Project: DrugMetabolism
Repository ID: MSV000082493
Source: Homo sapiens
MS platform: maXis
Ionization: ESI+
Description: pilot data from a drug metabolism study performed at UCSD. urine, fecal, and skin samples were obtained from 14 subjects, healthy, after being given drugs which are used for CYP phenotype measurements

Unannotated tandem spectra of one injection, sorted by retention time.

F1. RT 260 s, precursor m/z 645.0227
140.0669 (0.440)
187.0868 (0.387)
217.0782 (0.467)
257.1238 (0.334)
283.0145 (0.827)
283.1897 (0.520)
330.8005 (0.334)
354.9246 (0.507)
385.9692 (0.267)
403.2948 (0.280)
417.9681 (0.334)
438.9189 (0.320)
439.0940 (0.334)
453.3337 (0.440)
465.2282 (0.453)
471.8303 (0.307)
472.8623 (0.387)
477.9747 (0.600)
483.1769 (0.507)
500.1096 (0.334)
534.3474 (0.307)
542.1329 (0.307)
582.2464 (0.293)
589.2713 (0.347)
606.1870 (0.413)
626.9742 (0.560)
643.2744 (0.507)
645.0163 (1.000)

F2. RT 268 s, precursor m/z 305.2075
174.0418 (0.049)
189.0400 (0.036)
240.9475 (0.049)
241.0773 (0.035)
266.9207 (0.033)
302.1333 (0.025)
303.2159 (0.079)
305.2069 (1.000)

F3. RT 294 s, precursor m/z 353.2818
77.0050 (0.112)
83.0214 (0.061)
97.0986 (0.100)
99.0606 (0.085)
113.0786 (0.094)
115.1548 (0.064)
122.0675 (0.119)
131.0863 (0.195)
143.0858 (0.091)
145.0998 (0.109)
159.1174 (0.082)
183.1568 (0.085)
214.9099 (0.106)
261.2225 (0.085)
285.2636 (0.112)
303.2689 (0.064)
313.2871 (0.082)
327.1852 (0.103)
329.8168 (0.052)
331.0258 (0.061)
331.2081 (0.091)
331.3047 (1.000)
332.2631 (0.067)
332.3026 (0.161)
334.3353 (0.094)
349.3079 (0.055)

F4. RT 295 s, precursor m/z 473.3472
83.0481 (0.644)
145.9040 (0.822)
191.0295 (0.733)
195.1360 (0.489)
248.2634 (0.600)
273.9445 (0.511)
279.2303 (0.400)
279.8901 (0.911)
331.2648 (1.000)
343.2187 (0.644)
363.1489 (0.711)
363.8096 (0.511)
367.2556 (0.911)
391.2726 (0.466)
394.9746 (0.466)
409.2301 (0.444)
412.2156 (0.800)
415.2834 (0.600)
417.3221 (0.489)
425.6910 (0.644)
443.1768 (0.356)
450.2663 (0.977)
471.3107 (0.555)

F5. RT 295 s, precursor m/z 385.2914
80.9459 (0.075)
184.0724 (0.044)
219.0531 (0.029)
223.1027 (0.023)
268.9495 (0.034)
287.1530 (0.049)
293.2902 (0.030)
321.3151 (0.042)
322.1555 (0.034)
324.3352 (0.028)
327.2495 (0.047)
331.8723 (0.040)
343.2197 (0.035)
362.0103 (0.039)
364.9955 (0.023)
382.3335 (0.021)
383.2559 (0.025)
383.3523 (0.030)
385.2930 (1.000)

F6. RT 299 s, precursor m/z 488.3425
95.0854 (0.331)
145.1029 (0.309)
220.9545 (0.273)
235.1545 (0.345)
265.1832 (0.223)
282.2447 (0.353)
317.2780 (0.245)
343.7960 (0.237)
345.2760 (0.230)
353.1942 (0.230)
357.2726 (0.446)
370.7134 (0.302)
371.7835 (0.216)
372.9242 (0.201)
426.2296 (0.194)
438.1743 (0.417)
441.2983 (0.201)
449.3672 (0.252)
450.3605 (0.295)
454.1905 (0.201)
466.8251 (0.316)
467.3667 (0.201)
469.3387 (0.245)
471.3504 (0.237)
473.3568 (0.230)
485.1574 (0.281)
485.3264 (1.000)
488.3444 (0.683)

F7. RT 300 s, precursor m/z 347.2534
80.9481 (0.087)
137.0093 (0.046)
158.9722 (0.136)
283.8421 (0.044)
303.0204 (0.071)
309.0004 (0.093)
341.2267 (0.087)
345.2411 (0.065)
345.2730 (0.065)
347.2505 (1.000)

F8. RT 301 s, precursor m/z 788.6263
88.0331 (0.060)
184.0709 (1.000)
459.2119 (0.056)
598.8930 (0.046)
618.0112 (0.053)
671.0380 (0.046)
671.2839 (0.050)
715.8264 (0.041)
784.4424 (0.041)
785.6611 (0.072)
786.6180 (0.051)
786.6666 (0.045)

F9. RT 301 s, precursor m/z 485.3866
79.0553 (0.620)
123.0824 (0.660)
143.0728 (0.800)
163.1141 (0.660)
165.1263 (0.620)
171.0783 (0.660)
179.0339 (0.620)
189.1122 (0.860)
235.1313 (0.820)
281.2496 (0.960)
287.2634 (0.760)
296.2275 (0.740)
301.2403 (0.680)
347.2563 (0.620)
350.4159 (0.880)
356.7483 (0.640)
372.0328 (0.600)
376.2719 (0.740)
389.3455 (0.740)
391.2751 (0.680)
405.3815 (0.700)
425.8152 (0.660)
429.3281 (1.000)
433.3636 (0.920)
465.3772 (0.680)
466.3784 (0.620)
467.3730 (0.920)
468.3752 (0.800)

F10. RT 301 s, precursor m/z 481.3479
129.0677 (0.062)
134.1038 (0.073)
163.0719 (0.056)
237.1609 (0.060)
248.2097 (0.058)
254.8300 (0.091)
261.1248 (0.071)
281.2116 (0.076)
295.2305 (0.087)
307.2734 (0.125)
321.2397 (0.076)
331.2426 (0.065)
338.2768 (0.073)
339.2496 (0.131)
340.2551 (0.111)
354.2385 (0.060)
395.3513 (0.067)
395.9071 (0.094)
403.3260 (0.076)
419.3489 (0.082)
423.2772 (0.051)
423.3595 (0.062)
429.3363 (0.109)
434.7673 (0.096)
465.3623 (0.154)
478.3382 (0.073)
479.3430 (0.169)
481.3495 (1.000)

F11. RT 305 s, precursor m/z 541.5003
129.0718 (0.085)
137.1251 (0.072)
244.0598 (0.060)
246.8726 (0.087)
259.1272 (0.080)
264.2649 (0.057)
267.2541 (0.067)
270.8238 (0.070)
273.1784 (0.072)
289.2253 (0.060)
317.1724 (0.164)
347.2855 (0.085)
358.1111 (0.092)
408.3053 (0.067)
425.8146 (0.127)
428.2868 (0.060)
458.2639 (0.067)
463.1891 (0.077)
467.2696 (0.062)
485.1097 (0.062)
497.3145 (0.065)
503.1982 (0.060)
507.2277 (0.090)
519.4071 (0.072)
523.4849 (0.137)
524.4691 (0.062)
525.4134 (0.072)
541.5060 (1.000)

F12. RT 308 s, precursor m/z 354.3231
77.0023 (0.179)
79.0198 (0.183)
80.9485 (0.151)
81.0617 (0.147)
85.0966 (0.156)
95.0174 (0.133)
99.0606 (0.179)
113.0780 (0.390)
114.0798 (0.142)
117.0725 (0.197)
125.1335 (0.216)
131.0884 (0.661)
141.1127 (0.234)
148.0843 (0.138)
227.1795 (0.110)
229.2009 (0.133)
238.9225 (0.138)
244.0757 (0.179)
292.1605 (0.119)
295.2817 (0.142)
299.2691 (0.106)
313.2924 (0.688)
314.2914 (0.367)
314.8423 (0.110)
331.3028 (1.000)
331.3770 (0.174)
333.3131 (0.225)
354.3206 (0.651)

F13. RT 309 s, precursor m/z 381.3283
145.0421 (0.077)
209.0784 (0.077)
214.8899 (0.083)
243.8289 (0.056)
323.0891 (0.035)
333.1952 (0.056)
338.3396 (0.039)
345.2792 (0.054)
355.2184 (0.054)
368.2632 (0.089)
379.3421 (0.052)
381.3301 (1.000)

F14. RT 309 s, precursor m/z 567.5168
121.1000 (0.086)
144.9261 (0.076)
193.0778 (0.073)
220.2126 (0.073)
238.8110 (0.084)
249.1859 (0.089)
259.0436 (0.086)
275.8156 (0.115)
281.2948 (0.228)
282.2794 (0.285)
284.2751 (0.107)
297.2197 (0.073)
299.2862 (0.079)
309.3225 (0.207)
311.3199 (0.092)
327.3428 (0.183)
328.3345 (0.076)
333.2667 (0.081)
389.3178 (0.079)
500.9068 (0.073)
531.2615 (0.079)
531.3042 (0.094)
533.3077 (0.086)
534.3331 (0.065)
549.5119 (0.128)
564.3378 (0.092)
565.5635 (0.086)
567.5110 (1.000)

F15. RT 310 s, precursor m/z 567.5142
135.1186 (0.056)
145.0712 (0.056)
283.2857 (0.058)
299.2951 (0.063)
309.0483 (0.065)
309.3365 (0.053)
310.3135 (0.083)
311.3095 (0.053)
313.2933 (0.056)
329.3425 (0.066)
371.8691 (0.053)
383.0045 (0.058)
452.2926 (0.061)
480.0164 (0.056)
486.8923 (0.053)
505.2929 (0.060)
512.0960 (0.049)
512.2147 (0.058)
527.2595 (0.054)
533.1618 (0.054)
533.3269 (0.056)
535.3273 (0.104)
549.5120 (0.151)
551.2974 (0.060)
565.2687 (0.078)
565.3410 (0.058)
565.5640 (0.082)
567.5128 (1.000)

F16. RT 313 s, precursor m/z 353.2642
75.0146 (0.029)
95.0146 (0.066)
99.0624 (0.048)
109.1001 (0.037)
111.1164 (0.036)
122.0697 (0.033)
127.0918 (0.034)
127.1101 (0.035)
132.0859 (0.032)
139.9984 (0.031)
141.1601 (0.031)
146.1051 (0.044)
147.0871 (0.081)
160.1110 (0.037)
161.1140 (0.029)
175.1455 (0.030)
216.9084 (0.033)
233.1881 (0.037)
293.2623 (0.030)
295.2883 (0.029)
313.2873 (0.198)
331.3003 (0.514)
332.3192 (0.046)
332.3994 (0.039)
338.6796 (0.035)
351.1701 (0.040)
351.2628 (0.039)
353.2668 (1.000)

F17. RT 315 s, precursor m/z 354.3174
75.0253 (0.097)
77.0054 (0.139)
90.9775 (0.128)
95.0176 (0.083)
101.0433 (0.247)
115.0560 (0.104)
117.0717 (0.215)
121.0722 (0.087)
131.0877 (0.535)
133.0435 (0.128)
147.0815 (0.188)
231.0669 (0.122)
245.1034 (0.104)
247.2039 (0.139)
254.9083 (0.080)
255.2323 (0.104)
265.2174 (0.090)
301.1120 (0.111)
311.2712 (0.090)
313.2517 (0.097)
313.2890 (0.167)
331.3018 (1.000)
332.2988 (0.139)
333.3024 (0.094)
338.3463 (0.108)
349.3051 (0.122)
352.3639 (0.188)
354.3203 (0.705)

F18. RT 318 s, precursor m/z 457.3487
137.0584 (0.058)
141.0446 (0.063)
149.1340 (0.099)
151.1112 (0.050)
194.2097 (0.056)
200.8607 (0.058)
214.1908 (0.063)
217.1195 (0.065)
225.2540 (0.073)
247.2277 (0.056)
256.1700 (0.067)
311.9408 (0.056)
315.1581 (0.071)
349.3342 (0.054)
367.3567 (0.060)
373.1593 (0.076)
391.3425 (0.058)
394.8403 (0.082)
395.3571 (0.084)
397.8021 (0.082)
401.3371 (0.106)
402.3392 (0.060)
403.2440 (0.078)
403.3545 (0.190)
430.1692 (0.063)
437.3718 (0.050)
455.3205 (0.080)
457.3469 (1.000)

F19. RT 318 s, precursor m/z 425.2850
95.0861 (0.081)
169.9909 (0.040)
211.9446 (0.069)
286.9540 (0.044)
307.2682 (0.054)
318.7076 (0.052)
331.2152 (0.059)
339.7996 (0.084)
377.3481 (0.099)
385.2648 (0.094)
389.2711 (0.057)
405.3203 (0.086)
423.1477 (0.042)
423.2409 (0.067)
425.2870 (1.000)

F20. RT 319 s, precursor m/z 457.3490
95.0832 (0.034)
97.0989 (0.039)
111.1141 (0.045)
127.1097 (0.038)
154.9889 (0.034)
165.1394 (0.051)
168.1411 (0.032)
171.1362 (0.037)
172.0184 (0.035)
179.1789 (0.030)
182.9068 (0.042)
207.1736 (0.040)
235.0560 (0.033)
239.1649 (0.034)
251.2371 (0.038)
280.2778 (0.044)
287.2433 (0.032)
377.3344 (0.035)
395.3486 (0.125)
407.2122 (0.044)
412.7510 (0.043)
419.3373 (0.055)
420.3557 (0.027)
428.8715 (0.031)
436.3712 (0.037)
455.1772 (0.050)
455.3146 (0.077)
457.3512 (1.000)

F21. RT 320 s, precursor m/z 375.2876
158.9639 (0.111)
174.9724 (0.111)
213.0480 (0.081)
225.0423 (0.097)
229.1046 (0.077)
318.1335 (0.094)
329.1132 (0.094)
359.3234 (0.074)
375.2898 (1.000)

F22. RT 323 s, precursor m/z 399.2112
97.0450 (0.046)
139.1160 (0.083)
158.9648 (0.057)
184.0805 (0.073)
251.2502 (0.064)
264.1726 (0.087)
302.8007 (0.089)
351.1903 (0.055)
368.0021 (0.124)
368.2606 (0.067)
377.7736 (0.071)
378.0042 (0.083)
378.2775 (0.067)
384.3367 (0.053)
399.2108 (1.000)

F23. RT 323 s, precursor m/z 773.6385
104.1016 (0.068)
140.0625 (0.045)
184.0710 (1.000)
185.0692 (0.143)
240.9638 (0.068)
323.2101 (0.047)
369.3560 (0.070)
378.3251 (0.054)
383.1846 (0.084)
387.8966 (0.065)
410.9226 (0.043)
515.3063 (0.048)
531.2499 (0.041)
587.5461 (0.090)
588.3790 (0.047)
606.2359 (0.048)
606.9578 (0.057)
648.2533 (0.048)
695.4962 (0.047)
709.6394 (0.043)
711.6478 (0.045)
773.6475 (0.401)

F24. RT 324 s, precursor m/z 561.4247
138.9056 (0.303)
221.0013 (0.333)
245.0923 (0.283)
281.2970 (0.222)
281.7914 (0.465)
282.2744 (0.929)
283.1826 (0.243)
283.8709 (0.222)
287.2481 (0.323)
288.9901 (0.303)
309.3159 (0.414)
391.7183 (0.394)
399.0518 (0.303)
415.2383 (0.273)
466.7034 (0.232)
501.3971 (0.222)
503.1315 (0.283)
503.2813 (0.606)
517.4224 (0.333)
522.7881 (0.212)
526.3179 (0.283)
527.4189 (0.364)
558.3950 (0.243)
558.5120 (0.222)
559.1049 (0.404)
559.3279 (0.253)
559.4149 (1.000)
559.5151 (0.798)

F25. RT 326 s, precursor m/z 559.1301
182.8899 (0.039)
218.9175 (0.033)
223.0608 (0.058)
224.0652 (0.040)
225.0561 (0.079)
252.7598 (0.044)
261.1358 (0.036)
286.9980 (0.036)
301.2084 (0.534)
302.0675 (0.033)
302.2181 (0.162)
319.2257 (0.039)
335.2088 (0.048)
337.2134 (0.035)
339.2470 (0.135)
341.0186 (0.033)
357.0504 (0.051)
358.0704 (0.063)
373.0976 (0.048)
413.8753 (0.036)
436.8499 (0.045)
503.4273 (0.033)
516.1818 (0.037)
520.4337 (0.035)
557.3206 (0.041)
557.3806 (0.211)
557.4590 (0.035)
559.1307 (1.000)

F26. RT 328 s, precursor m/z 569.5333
91.8651 (0.081)
117.0363 (0.122)
119.0447 (0.099)
157.0412 (0.099)
189.0922 (0.096)
197.1177 (0.140)
245.0976 (0.078)
265.8531 (0.137)
279.2322 (0.105)
300.3261 (0.134)
310.3198 (0.206)
311.3168 (0.099)
324.1210 (0.096)
328.3125 (0.084)
328.3376 (0.206)
330.9340 (0.096)
348.1240 (0.096)
350.1560 (0.081)
377.3369 (0.157)
388.2052 (0.102)
490.0099 (0.102)
525.4098 (0.108)
532.4388 (0.096)
533.3176 (0.110)
535.3367 (0.151)
551.5136 (0.116)
566.5791 (0.183)
569.5352 (1.000)

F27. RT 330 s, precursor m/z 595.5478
127.0860 (0.037)
178.1313 (0.051)
184.8794 (0.037)
206.8936 (0.050)
235.1658 (0.040)
266.2591 (0.065)
313.2779 (0.053)
389.3415 (0.037)
391.1833 (0.057)
405.3727 (0.039)
419.3665 (0.048)
423.3725 (0.039)
441.3735 (0.039)
466.7476 (0.039)
523.4613 (0.043)
537.2648 (0.037)
557.3240 (0.040)
557.4576 (0.076)
561.2467 (0.036)
564.1550 (0.048)
575.4911 (0.051)
577.5316 (0.251)
578.5344 (0.062)
592.1412 (0.036)
593.3066 (0.064)
593.4148 (0.048)
593.4630 (0.054)
595.5527 (1.000)

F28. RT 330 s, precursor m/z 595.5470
137.1376 (0.138)
147.0851 (0.080)
184.8859 (0.101)
185.1131 (0.074)
198.8602 (0.090)
242.8425 (0.088)
247.2430 (0.077)
279.2350 (0.077)
291.2332 (0.101)
295.2726 (0.128)
297.2490 (0.096)
303.0938 (0.090)
311.3145 (0.098)
325.2445 (0.098)
375.3163 (0.080)
391.2030 (0.085)
475.3796 (0.077)
507.2960 (0.082)
535.3367 (0.114)
539.7012 (0.101)
557.4675 (0.080)
558.3991 (0.120)
577.5366 (0.154)
578.5460 (0.221)
592.4676 (0.186)
593.3563 (0.101)
593.4744 (0.109)
595.5453 (1.000)

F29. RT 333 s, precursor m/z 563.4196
80.9452 (0.126)
133.0856 (0.153)
149.1289 (0.138)
206.8952 (0.111)
215.1860 (0.188)
281.2883 (0.314)
282.2760 (0.667)
283.2825 (0.138)
299.2021 (0.123)
299.2975 (0.180)
300.3093 (0.138)
309.3232 (0.306)
310.3115 (1.000)
311.3066 (0.115)
319.9117 (0.115)
327.3340 (0.329)
339.2085 (0.123)
339.2464 (0.498)
340.2531 (0.284)
382.3089 (0.130)
387.2766 (0.215)
399.3344 (0.161)
456.2049 (0.146)
458.2989 (0.149)
494.0476 (0.119)
504.4089 (0.123)
561.3580 (0.130)
561.4149 (0.264)

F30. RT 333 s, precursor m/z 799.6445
80.9490 (0.128)
82.9432 (0.043)
137.0563 (0.058)
183.8723 (0.049)
184.0714 (1.000)
185.0789 (0.051)
325.1191 (0.041)
338.2012 (0.058)
351.8390 (0.055)
381.3123 (0.054)
437.1921 (0.106)
438.2007 (0.110)
439.2566 (0.115)
441.2687 (0.059)
609.3549 (0.041)
681.5353 (0.059)
737.5672 (0.045)
747.9955 (0.045)
759.0085 (0.041)
796.6376 (0.048)

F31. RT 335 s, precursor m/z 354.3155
75.0255 (0.075)
77.0243 (0.095)
79.0210 (0.085)
95.0184 (0.088)
100.0668 (0.063)
101.0444 (0.134)
111.0423 (0.063)
111.0596 (0.078)
111.1199 (0.071)
113.0751 (0.095)
113.1341 (0.097)
117.0719 (0.212)
119.0753 (0.090)
127.0928 (0.092)
127.1128 (0.075)
132.0900 (0.075)
139.0931 (0.095)
147.0831 (0.083)
153.1175 (0.080)
158.9652 (0.124)
191.1800 (0.102)
243.9229 (0.071)
313.2892 (0.421)
314.2694 (0.066)
329.1304 (0.095)
331.3011 (1.000)
349.3088 (0.202)
354.3170 (0.285)

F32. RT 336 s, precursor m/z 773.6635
124.9994 (0.054)
153.1326 (0.063)
184.0735 (1.000)
226.9481 (0.057)
252.2314 (0.048)
270.2453 (0.113)
288.2564 (0.073)
372.0956 (0.042)
374.8270 (0.053)
432.2510 (0.043)
492.7801 (0.043)
519.2620 (0.040)
553.2993 (0.049)
557.4628 (0.051)
569.3946 (0.053)
577.4809 (0.054)
628.4455 (0.051)
628.5077 (0.059)
764.2668 (0.045)
771.4895 (0.040)
773.6557 (0.269)

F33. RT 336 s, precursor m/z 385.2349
162.0098 (0.060)
179.0703 (0.042)
184.0695 (0.040)
202.8700 (0.065)
210.8887 (0.046)
287.1177 (0.044)
321.3100 (0.068)
324.3251 (0.040)
338.3222 (0.032)
339.3474 (0.063)
342.8157 (0.042)
363.1663 (0.037)
383.1613 (0.037)
383.2888 (0.046)
385.2334 (1.000)

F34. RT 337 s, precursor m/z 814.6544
146.9829 (0.058)
184.0718 (1.000)
185.0735 (0.080)
307.1650 (0.044)
470.2740 (0.042)
810.6133 (0.071)
811.6694 (0.231)
812.6810 (0.103)

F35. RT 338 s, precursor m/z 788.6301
184.0720 (1.000)
185.0771 (0.100)
785.6614 (0.060)
786.5986 (0.059)
786.6621 (0.052)

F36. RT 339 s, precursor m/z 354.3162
75.0258 (0.111)
79.0202 (0.064)
85.0994 (0.171)
95.0141 (0.098)
99.0614 (0.176)
107.0501 (0.168)
111.0615 (0.062)
113.0758 (0.122)
115.0602 (0.083)
120.0444 (0.070)
121.0675 (0.104)
125.1295 (0.062)
127.1501 (0.080)
131.0878 (0.140)
131.9746 (0.064)
145.1026 (0.093)
147.0818 (0.125)
148.0819 (0.065)
259.0748 (0.059)
284.2478 (0.062)
295.3022 (0.088)
313.2909 (0.718)
314.2935 (0.163)
331.3031 (1.000)
332.3077 (0.161)
349.3078 (0.156)
350.3213 (0.065)
354.3195 (0.607)

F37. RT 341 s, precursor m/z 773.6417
124.9970 (0.059)
145.1010 (0.045)
166.0605 (0.056)
184.0718 (1.000)
185.0767 (0.048)
186.0782 (0.065)
242.8391 (0.049)
277.9407 (0.041)
321.1954 (0.086)
361.0446 (0.054)
455.3409 (0.056)
487.2001 (0.049)
609.2808 (0.054)
622.4045 (0.043)
626.0367 (0.089)
710.0056 (0.065)
730.1740 (0.051)
739.4874 (0.049)
755.6438 (0.126)

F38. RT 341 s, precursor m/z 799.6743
124.0752 (0.044)
138.9043 (0.069)
183.9170 (0.076)
184.0721 (1.000)
185.0654 (0.103)
200.9531 (0.041)
270.8879 (0.059)
306.2784 (0.046)
346.0140 (0.069)
365.1345 (0.046)
447.3439 (0.067)
473.7760 (0.051)
525.9402 (0.050)
549.3359 (0.050)
566.1403 (0.043)
589.3203 (0.043)
608.2584 (0.046)
619.5775 (0.048)
636.2839 (0.043)
637.7881 (0.046)
652.0538 (0.069)
683.2922 (0.050)
699.9288 (0.053)
750.2064 (0.083)
778.9845 (0.055)
796.6080 (0.090)
797.5342 (0.046)
799.6747 (0.599)

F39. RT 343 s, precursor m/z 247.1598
80.9483 (0.065)
95.0100 (0.107)
124.0860 (1.000)
165.1183 (0.049)
179.9811 (0.042)
187.0154 (0.096)
206.1369 (0.109)
221.1522 (0.174)
247.1590 (0.195)

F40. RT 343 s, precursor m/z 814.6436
86.0967 (0.074)
184.0727 (1.000)
185.0736 (0.107)
241.8892 (0.047)
536.9593 (0.041)
619.4224 (0.047)
627.5176 (0.057)
752.5248 (0.046)
810.6013 (0.074)
811.5774 (0.078)
811.6696 (0.124)
812.6934 (0.099)
814.6340 (0.167)

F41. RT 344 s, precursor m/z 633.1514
80.9479 (0.014)
163.0703 (0.015)
223.0624 (0.015)
225.0550 (0.029)
281.0486 (0.024)
301.0624 (0.018)
303.0146 (0.014)
346.9682 (0.016)
349.2590 (0.015)
356.0459 (0.017)
356.0736 (0.042)
371.1028 (0.039)
372.1000 (0.016)
373.0970 (0.065)
374.0934 (0.052)
375.0751 (0.016)
378.9901 (0.016)
409.1134 (0.019)
424.9457 (0.021)
431.0875 (0.030)
448.1156 (0.017)
479.4747 (0.016)
521.1581 (0.015)
534.1963 (0.016)
571.1330 (0.016)
630.9753 (0.015)
631.3786 (0.015)
633.1495 (1.000)

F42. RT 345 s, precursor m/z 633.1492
207.0315 (0.014)
223.0615 (0.044)
225.0524 (0.015)
282.0504 (0.017)
295.1221 (0.010)
297.0812 (0.013)
331.0990 (0.019)
341.0134 (0.010)
355.0674 (0.013)
356.0744 (0.013)
357.0654 (0.018)
358.0663 (0.013)
359.0635 (0.017)
361.0286 (0.010)
371.1024 (0.057)
372.0968 (0.060)
373.0995 (0.080)
374.0955 (0.047)
429.0805 (0.015)
431.0752 (0.014)
432.0891 (0.010)
446.1266 (0.021)
447.1174 (0.020)
572.0146 (0.015)
575.4764 (0.012)
630.2916 (0.011)
631.3938 (0.010)
633.1522 (1.000)

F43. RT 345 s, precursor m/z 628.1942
153.0014 (0.058)
207.0313 (0.074)
223.0624 (0.444)
224.0661 (0.152)
225.0402 (0.077)
225.0594 (0.084)
266.9956 (0.151)
281.0479 (0.121)
285.0053 (0.282)
297.0869 (0.121)
298.0876 (0.141)
299.0665 (0.312)
300.0667 (0.114)
331.1042 (0.114)
332.0999 (0.095)
342.0039 (0.065)
355.0678 (0.997)
356.0696 (0.258)
357.0678 (0.137)
359.0206 (0.129)
371.1020 (1.000)
372.0992 (0.209)
373.0970 (0.199)
429.0974 (0.088)
445.1210 (0.118)
446.1236 (0.122)
447.1092 (0.077)
625.2853 (0.074)

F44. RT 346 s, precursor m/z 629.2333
225.0427 (0.049)
299.0646 (0.059)
331.1002 (1.000)
332.1071 (0.104)
343.1039 (0.368)
344.0997 (0.060)
355.0692 (0.116)
371.1067 (0.059)
373.1037 (0.070)
391.3098 (0.043)
627.4394 (0.092)
629.2335 (0.411)

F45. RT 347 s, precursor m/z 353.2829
77.0068 (0.050)
95.0138 (0.104)
103.0587 (0.082)
113.0786 (0.066)
129.0730 (0.056)
143.0784 (0.066)
147.0797 (0.056)
153.1442 (0.040)
209.0830 (0.062)
245.2269 (0.054)
258.8209 (0.048)
286.8100 (0.044)
295.2980 (0.102)
309.3362 (0.066)
310.1033 (0.044)
313.2701 (0.068)
313.2921 (0.143)
314.2948 (0.066)
331.3038 (0.552)
332.3098 (0.139)
349.3030 (0.068)
351.1558 (0.040)
351.2643 (0.038)
351.2816 (0.050)
353.2800 (1.000)

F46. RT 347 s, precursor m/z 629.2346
331.1001 (1.000)
332.1049 (0.086)
343.1041 (0.402)
344.1057 (0.056)
371.1089 (0.054)
629.2375 (0.483)

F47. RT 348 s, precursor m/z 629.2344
331.1031 (1.000)
332.1070 (0.267)
343.1006 (0.417)
344.1125 (0.088)
361.1295 (0.043)
391.3065 (0.045)
392.3042 (0.045)
627.2692 (0.045)
629.2311 (0.543)

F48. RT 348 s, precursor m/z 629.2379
137.0098 (0.058)
148.0320 (0.095)
161.1210 (0.114)
223.0621 (0.153)
226.9544 (0.061)
266.3245 (0.083)
266.8412 (0.068)
268.9721 (0.078)
282.9450 (0.061)
331.1008 (1.000)
332.1119 (0.187)
343.1025 (0.274)
344.1009 (0.117)
349.1127 (0.068)
360.0283 (0.061)
361.2860 (0.083)
371.1028 (0.063)
372.1013 (0.090)
384.8300 (0.068)
439.1873 (0.121)
446.1191 (0.121)
471.2054 (0.080)
562.5424 (0.066)
568.9789 (0.068)
585.5336 (0.083)
586.1090 (0.063)
627.4568 (0.061)
629.2352 (0.502)

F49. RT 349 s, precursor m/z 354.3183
75.0253 (0.395)
77.0044 (0.219)
85.0443 (0.119)
87.0244 (0.103)
95.0166 (0.119)
111.1184 (0.140)
115.0596 (0.106)
117.0726 (0.170)
127.0851 (0.094)
127.1402 (0.094)
143.0904 (0.103)
147.0834 (0.207)
149.0957 (0.100)
157.1035 (0.106)
181.9475 (0.106)
203.8983 (0.091)
224.2859 (0.094)
285.2607 (0.115)
296.2841 (0.091)
297.9888 (0.103)
313.2871 (0.286)
314.2927 (0.119)
329.2737 (0.103)
331.3035 (1.000)
332.3055 (0.210)
333.3017 (0.292)
349.3021 (0.100)
354.3191 (0.532)

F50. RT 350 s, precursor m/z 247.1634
124.0867 (1.000)
203.1450 (0.058)
247.1651 (0.203)

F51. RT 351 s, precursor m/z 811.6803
146.9827 (0.044)
184.0714 (1.000)
184.8839 (0.054)
185.0783 (0.089)
244.8439 (0.044)
348.9850 (0.045)
411.0413 (0.050)
617.2791 (0.042)
628.5047 (0.050)
642.0536 (0.046)
669.9915 (0.044)
808.8204 (0.051)
